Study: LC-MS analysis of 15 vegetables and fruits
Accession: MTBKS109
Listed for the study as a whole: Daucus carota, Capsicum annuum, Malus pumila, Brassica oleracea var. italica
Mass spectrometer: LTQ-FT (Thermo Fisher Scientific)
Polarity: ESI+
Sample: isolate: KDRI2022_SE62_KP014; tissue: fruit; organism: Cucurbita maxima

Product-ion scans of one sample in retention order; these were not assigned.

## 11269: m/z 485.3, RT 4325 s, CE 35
219.3 23
268.1 22
281.9 22
309.2 19
314.3 93
326.2 45
337.3 25
341.3 44
350.3 40
350.9 27
358.1 39
367.1 30
391.0 21
432.3 22
437.3 46
440.2 45
441.0 46
444.8 38
450.3 70
456.1 21
468.1 100
472.6 30

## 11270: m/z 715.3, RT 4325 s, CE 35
283.3 32
286.2 46
365.2 46
423.1 57
439.2 17
455.1 100
483.4 18
527.7 19
534.6 16
540.8 19
553.3 34
583.4 20
594.4 38
641.3 17
654.4 44
656.0 28
676.8 37
679.7 17
685.1 32
696.1 16
697.1 15
699.6 27

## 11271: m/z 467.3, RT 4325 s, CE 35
221.0 9
229.4 6
245.4 8
281.0 19
295.1 12
312.0 6
321.4 13
328.1 11
379.2 11
394.5 15
407.2 18
409.2 12
418.4 11
419.2 10
425.2 7
425.9 9
436.9 6
449.3 100
450.4 16
458.9 18
462.0 11
467.3 9

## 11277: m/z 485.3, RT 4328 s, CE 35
174.8 12
209.4 16
236.9 15
267.2 11
291.0 11
293.2 27
313.4 100
327.0 11
351.3 17
352.3 10
395.1 14
397.5 9
404.2 10
413.5 26
423.4 13
427.3 11
439.0 15
443.2 16
446.8 41
456.3 10
467.1 49
479.2 14

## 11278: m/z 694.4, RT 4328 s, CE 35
233.0 9
243.2 22
261.2 27
335.3 41
353.2 95
363.3 10
437.9 9
467.4 8
471.5 19
497.1 100
497.7 9
514.7 23
533.5 21
606.7 10
610.4 9
647.9 8
655.8 10
659.2 59
663.6 19
675.3 16
676.7 61
677.4 8

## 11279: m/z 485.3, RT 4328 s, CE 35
203.2 4
261.2 6
314.2 20
321.4 10
325.8 6
343.2 4
359.2 6
365.7 7
368.5 6
381.1 7
383.4 17
396.9 4
410.9 7
423.4 6
427.1 5
440.2 5
444.7 8
450.4 21
451.2 7
462.9 4
468.0 100
468.9 4

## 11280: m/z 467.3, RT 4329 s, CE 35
183.1 17
231.2 10
237.0 20
270.0 11
279.2 13
295.1 12
303.2 10
313.3 21
325.1 12
327.2 12
331.5 10
343.4 11
379.0 12
409.4 19
421.1 14
421.9 22
423.4 11
431.5 29
433.4 12
449.3 100
458.4 9
467.1 11

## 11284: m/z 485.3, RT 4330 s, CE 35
180.9 7
211.1 6
237.1 7
278.8 8
283.0 9
291.2 6
308.8 7
313.2 36
341.1 7
355.6 9
371.2 12
379.0 9
385.4 8
397.5 8
411.0 6
414.2 19
419.5 7
441.4 6
449.2 21
457.4 5
467.2 100
468.5 10

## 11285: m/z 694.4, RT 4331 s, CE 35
238.9 7
285.1 13
314.2 6
335.3 22
353.2 64
458.4 4
461.4 5
497.3 100
515.4 10
563.6 4
590.4 7
591.2 6
602.5 7
614.1 9
616.8 6
620.5 7
629.4 8
648.9 14
659.3 62
662.3 7
663.5 30
676.7 34

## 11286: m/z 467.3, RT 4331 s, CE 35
212.8 12
244.2 18
274.5 11
292.2 9
295.0 67
301.3 25
305.0 19
308.5 9
337.2 20
345.4 11
349.4 16
367.3 30
381.1 10
393.4 47
405.4 35
407.4 34
409.4 12
431.3 18
440.5 21
448.7 33
449.4 100
450.5 14

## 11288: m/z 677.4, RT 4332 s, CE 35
251.0 18
253.2 27
309.8 58
330.9 42
346.1 27
347.0 36
395.0 24
396.9 28
419.5 31
471.2 49
545.3 29
563.3 19
591.4 44
602.9 51
603.5 64
617.3 29
627.5 20
631.1 100
641.4 22
651.0 19
658.7 36
659.4 55

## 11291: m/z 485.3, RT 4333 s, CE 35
183.0 21
192.9 25
210.0 24
224.9 22
279.1 19
279.8 46
298.1 23
313.3 52
361.8 37
371.2 33
376.5 18
383.5 48
411.5 19
427.2 24
428.9 41
440.1 20
441.0 31
449.4 98
466.9 100
467.6 25
468.2 29
479.4 23

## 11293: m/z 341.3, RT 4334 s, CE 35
307.3 4
325.2 100

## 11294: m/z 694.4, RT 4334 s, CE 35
261.4 36
263.0 13
279.1 50
295.4 14
335.4 27
353.2 76
365.4 17
416.0 14
425.0 16
497.3 74
503.8 26
566.2 37
579.9 10
582.5 19
596.5 24
635.6 9
645.0 34
656.3 38
659.3 62
663.4 100
665.5 9
676.4 29

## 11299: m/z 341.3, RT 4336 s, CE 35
307.1 4
325.2 100

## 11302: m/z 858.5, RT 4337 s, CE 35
325.0 14
337.2 41
355.0 57
481.4 10
499.4 100
508.9 15
565.3 14
591.5 12
630.5 13
661.2 24
688.4 8
696.2 24
697.1 12
711.6 12
721.1 33
781.0 13
804.5 56
822.4 12
840.6 19

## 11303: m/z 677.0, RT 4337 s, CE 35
233.1 20
268.0 29
280.2 43
311.2 38
367.1 31
383.8 35
421.2 25
455.4 44
457.2 21
528.1 51
547.5 33
572.2 51
584.3 35
589.1 20
603.4 19
613.3 34
628.4 19
631.1 40
635.4 27
641.0 41
658.5 100
659.4 61

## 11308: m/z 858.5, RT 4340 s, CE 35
245.3 14
334.3 24
337.3 42
355.4 100
401.2 26
474.8 37
479.3 21
499.5 49
507.1 21
516.8 38
551.6 42
607.5 17
634.4 53
661.2 15
678.6 32
696.3 63
751.9 37
760.5 15
764.9 39
786.4 60
822.7 43
839.8 27

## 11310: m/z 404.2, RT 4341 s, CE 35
337.2 9
341.2 9
355.2 20
387.0 100

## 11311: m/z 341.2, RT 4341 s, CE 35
307.2 4
325.2 100

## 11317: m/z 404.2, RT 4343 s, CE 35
337.3 4
341.1 4
355.1 10
387.0 100

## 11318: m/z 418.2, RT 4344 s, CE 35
267.0 4
281.1 7
369.1 6
387.1 100

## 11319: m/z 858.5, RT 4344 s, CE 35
263.4 32
265.3 15
308.0 29
337.3 31
355.0 100
451.4 11
487.3 16
502.9 20
516.0 16
517.2 35
559.6 10
678.6 49
696.3 33
760.4 10
761.2 14
782.5 17
785.2 11
795.2 21
823.4 29
825.2 10
840.2 7

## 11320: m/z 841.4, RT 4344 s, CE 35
273.3 18
383.3 41
395.4 16
447.4 61
482.9 33
529.1 24
603.4 40
609.6 36
653.3 20
679.5 100
694.5 47
711.8 28
748.6 49
767.4 61
794.7 67
805.4 24
822.5 18
823.6 30

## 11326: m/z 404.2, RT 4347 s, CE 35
355.2 4
386.5 12
387.1 100

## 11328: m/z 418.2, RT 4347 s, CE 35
267.1 4
281.0 7
369.3 5
387.1 100

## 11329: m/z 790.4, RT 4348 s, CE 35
239.0 49
320.1 48
380.4 72
401.3 17
403.8 34
425.4 44
495.9 62
511.1 37
616.2 96
618.8 86
671.4 41
678.3 100
697.3 24
701.8 22
730.5 20
736.1 18
746.2 41
749.7 23
767.5 76
771.3 57
772.1 27

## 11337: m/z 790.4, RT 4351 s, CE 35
267.0 19
333.2 46
361.2 24
369.4 14
381.5 18
387.0 19
404.2 23
431.3 100
442.2 34
445.4 18
496.3 36
499.4 23
594.2 22
629.9 13
656.4 16
660.1 17
727.3 19
743.3 53
753.3 56
771.2 59
772.3 59
772.9 17

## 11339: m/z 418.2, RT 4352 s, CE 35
266.9 4
281.0 8
369.2 6
387.1 100

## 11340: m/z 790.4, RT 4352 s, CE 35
255.1 43
271.5 14
312.9 27
317.2 69
346.3 38
370.2 34
371.0 23
413.4 60
461.3 21
473.4 25
563.5 45
611.4 42
624.2 100
661.1 60
699.5 38
717.6 17
736.8 18
745.1 25
769.2 45
773.0 60

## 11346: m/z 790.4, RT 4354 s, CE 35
304.2 13
315.0 22
381.5 14
386.8 10
404.0 100
440.2 16
444.3 13
461.8 25
505.2 16
509.5 18
525.2 8
552.8 8
609.5 19
621.6 11
630.1 8
654.0 9
677.4 27
711.3 17
729.0 11
752.2 13
771.6 34
772.8 29

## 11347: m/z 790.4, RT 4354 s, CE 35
267.3 21
387.0 58
393.9 64
411.3 28
415.6 18
440.7 58
567.3 53
571.3 100
610.5 26
661.3 31
697.1 70
705.4 24
718.4 58
731.3 23
764.1 74

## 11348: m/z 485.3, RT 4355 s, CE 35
144.9 14
211.3 18
269.4 23
277.2 15
281.3 10
295.2 16
313.3 56
352.4 11
353.4 16
363.4 15
370.0 16
388.0 33
425.1 21
439.2 49
439.9 19
443.4 22
449.5 52
456.0 11
465.8 10
466.8 100
467.4 34
468.5 12

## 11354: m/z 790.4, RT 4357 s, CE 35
269.0 68
304.0 30
353.6 68
397.4 41
405.3 63
443.1 50
488.2 51
491.3 100
557.4 87
572.2 28
611.0 32
631.9 78
696.9 30
740.1 28
745.2 36
772.5 74
774.0 36
781.5 21

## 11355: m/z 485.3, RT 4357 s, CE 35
184.3 17
274.0 9
291.3 26
293.2 19
311.2 11
313.3 47
345.4 10
364.9 13
373.0 10
392.1 36
394.4 14
395.2 12
397.2 9
404.5 16
411.3 14
413.0 17
415.5 16
439.3 25
455.8 8
457.3 15
467.2 100
485.4 10

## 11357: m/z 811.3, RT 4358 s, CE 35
449.1 34
517.3 100
538.3 59
553.0 57
633.9 47
637.3 94
648.5 34
649.5 68
693.5 51
712.5 49
752.4 60
774.8 25
778.5 49
792.8 59
794.4 73

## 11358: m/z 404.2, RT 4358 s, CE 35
282.1 2
370.1 3
387.5 39
388.2 100

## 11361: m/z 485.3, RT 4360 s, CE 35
220.1 14
223.2 14
239.0 28
253.2 15
264.1 11
265.1 16
313.4 100
341.8 20
359.8 13
369.2 16
371.4 17
387.0 23
388.5 18
395.3 17
411.2 18
425.1 23
435.1 17
439.2 98
449.4 26
457.0 15
467.2 77
470.6 11

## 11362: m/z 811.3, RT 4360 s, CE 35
422.0 53
425.5 100
481.1 49
497.1 22
613.3 26
647.3 22
669.2 47
681.7 17
713.9 56
731.3 27
736.4 20
737.5 79
793.3 92

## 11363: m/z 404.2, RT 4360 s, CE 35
388.1 100

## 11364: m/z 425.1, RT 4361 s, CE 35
123.0 8
193.1 8
198.8 7
201.2 8
203.3 12
209.1 11
240.5 28
249.2 17
253.0 11
263.1 10
267.2 8
291.1 19
294.6 28
353.1 11
360.0 10
365.2 24
367.1 18
379.4 16
395.4 16
406.3 40
407.2 100
410.3 12

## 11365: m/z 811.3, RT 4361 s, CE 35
323.0 49
328.2 23
345.9 20
364.9 32
375.0 23
425.2 29
464.3 76
481.4 67
490.2 28
551.1 35
567.3 25
598.1 28
661.0 21
694.1 23
713.3 41
715.8 100
722.3 47
753.6 83
780.2 31
781.3 28
793.1 61
794.0 43

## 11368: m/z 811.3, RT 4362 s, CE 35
364.4 11
425.2 100
459.4 10
471.8 8
501.4 18
514.9 23
523.4 5
563.4 4
649.5 34
720.6 20
737.2 6
782.4 27
793.3 14

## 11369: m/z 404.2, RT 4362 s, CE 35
387.5 27
388.2 100

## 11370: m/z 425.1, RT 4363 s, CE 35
143.1 13
146.0 14
152.8 9
167.0 12
193.2 12
212.0 10
223.2 12
264.9 10
304.0 10
305.3 12
311.3 13
319.2 40
323.1 24
326.2 18
341.5 12
365.3 25
366.2 12
378.2 21
393.3 11
396.3 35
406.3 65
407.2 100

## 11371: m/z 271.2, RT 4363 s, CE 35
76.8 7
96.9 4
102.9 4
108.9 5
114.7 4
123.1 8
128.9 9
142.9 4
152.7 6
163.1 4
169.1 5
175.2 4
183.3 4
188.9 6
201.1 10
210.9 5
227.0 5
229.3 5
235.2 6
252.4 3
253.2 100
271.4 4

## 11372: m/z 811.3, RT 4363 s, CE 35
388.9 39
395.4 44
403.0 38
411.5 21
426.1 100
467.2 32
499.5 50
555.1 22
643.4 43
650.3 23
666.5 13
691.9 43
754.5 65
757.5 11
766.6 29
775.5 20
780.3 14
781.1 25

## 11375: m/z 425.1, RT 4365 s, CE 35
183.3 12
216.0 13
256.1 13
263.2 16
267.2 23
276.9 23
304.6 79
313.2 24
330.2 15
335.2 31
336.1 19
337.3 14
345.3 15
348.3 14
351.3 12
356.2 25
365.4 50
367.0 42
378.7 25
389.1 25
406.2 44
407.2 100

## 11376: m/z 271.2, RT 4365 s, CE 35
97.0 6
121.1 3
123.0 2
130.8 3
143.0 6
146.8 6
155.0 4
157.0 11
161.2 4
169.0 3
171.1 3
173.0 5
189.1 3
193.3 3
211.0 6
215.2 9
225.0 7
229.2 5
234.5 4
235.3 6
239.1 3
253.1 100

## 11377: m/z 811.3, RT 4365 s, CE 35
325.2 10
407.5 50
423.1 27
425.4 51
426.1 10
453.0 46
549.4 17
554.9 15
577.9 11
625.5 28
649.0 54
719.7 34
744.4 18
748.7 20
763.8 48
779.5 100
794.3 30

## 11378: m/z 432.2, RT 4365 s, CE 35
262.9 2
267.1 4
281.1 8
369.1 9
387.1 100

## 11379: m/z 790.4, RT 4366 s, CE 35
221.8 27
236.0 19
307.1 21
330.4 17
344.1 14
388.0 19
536.2 61
589.0 100
612.3 16
699.2 18
717.3 27
755.8 70
773.3 38
774.0 31
774.8 64
775.9 29

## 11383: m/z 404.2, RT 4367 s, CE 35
387.0 100

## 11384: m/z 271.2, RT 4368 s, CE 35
97.0 2
119.0 3
121.2 5
127.0 4
129.0 2
138.9 2
141.1 2
143.1 3
157.1 11
169.2 3
193.0 8
197.1 4
199.8 2
211.1 6
225.1 5
229.8 3
235.0 6
243.1 10
253.1 100
271.2 4

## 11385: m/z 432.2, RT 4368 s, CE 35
263.1 2
267.0 6
281.1 8
369.2 8
387.1 100

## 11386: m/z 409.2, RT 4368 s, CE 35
122.9 4
245.0 3
261.3 3
274.0 3
283.0 5
289.1 100
290.3 9
323.1 4
331.3 2
334.2 3
337.4 2
349.0 7
351.3 6
364.9 3
372.4 6
373.4 5
377.1 2
379.2 10
390.3 93
391.2 43
391.8 9
399.7 2

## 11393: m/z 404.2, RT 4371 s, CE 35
387.0 100

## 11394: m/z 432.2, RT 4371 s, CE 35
263.1 5
267.1 6
281.0 9
369.0 5
387.1 100
414.2 3

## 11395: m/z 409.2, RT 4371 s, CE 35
185.1 4
228.9 3
241.0 3
245.0 5
250.9 4
289.1 100
290.1 9
293.2 3
297.3 5
310.4 3
315.5 4
349.2 9
351.2 8
364.3 5
367.3 3
373.5 3
376.9 7
379.3 8
381.1 3
387.9 7
390.4 69
391.4 61

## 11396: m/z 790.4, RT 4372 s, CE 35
330.5 50
339.3 12
344.2 20
405.0 45
466.5 54
527.7 40
569.3 49
636.6 60
678.4 57
693.9 100
706.2 15
710.0 39
729.9 17
743.0 70
746.0 25
749.8 50
753.9 91
774.2 47
774.8 20

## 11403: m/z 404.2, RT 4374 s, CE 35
355.2 2
386.4 14
387.1 100

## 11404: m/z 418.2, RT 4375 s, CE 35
263.1 3
267.1 5
281.1 8
369.2 6
387.1 100

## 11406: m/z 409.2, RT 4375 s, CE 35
127.0 4
182.9 5
218.4 5
223.7 4
229.1 10
265.0 6
289.1 74
290.2 9
293.2 4
331.9 4
349.3 10
351.2 4
359.4 5
363.1 5
367.6 6
372.0 6
373.4 6
379.4 11
390.4 100
391.4 70
392.2 5
400.7 5
